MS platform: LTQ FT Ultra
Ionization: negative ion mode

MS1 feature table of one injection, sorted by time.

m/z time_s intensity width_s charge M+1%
719.256 801 1.9e3 15 - -
413.109 801 1.8e3 15 - -
434.191 803 3.2e3 151 - -
349.166 805 4.6e3 187 - -
415.141 805 2.9e3 87 - -
220.976 807 6.0e3 9 - -
347.150 807 3.8e3 135 - -
378.164 807 1.9e3 47 - -
463.234 808 5.4e3 206 - -
476.201 808 3.7e3 139 - -
592.248 808 2.7e3 57 - -
548.223 808 2.6e3 125 - -
509.131 808 2.5e3 15 - -
631.203 808 2.0e3 34 - -
629.261 808 2.0e3 15 - -
599.235 808 1.9e3 9 - -
478.217 810 3.9e3 177 - -
587.250 810 3.3e3 166 - -
615.245 810 3.1e3 177 - -
663.230 810 3.1e3 53 - -
457.136 810 1.6e3 9 - -
575.250 812 5.6e3 188 - -
543.224 812 3.5e3 79 - -
543.188 812 3.0e3 38 - -
471.167 812 2.5e3 71 - -
432.175 812 2.1e3 11 - -
576.217 812 1.9e3 23 - -
549.271 814 5.1e3 228 - -
387.145 814 3.5e3 119 - -
510.243 814 2.7e3 129 - -
594.228 814 2.6e3 49 - -
447.239 814 2.2e3 32 - -
506.248 814 1.9e3 13 - -
615.208 814 1.9e3 17 - -
667.262 816 2.0e3 19 - -
523.255 818 5.8e3 206 - -
659.272 818 2.2e3 57 - -
391.104 818 1.9e3 38 - -
403.177 820 6.0e3 183 - -
475.162 820 5.1e3 8 - -
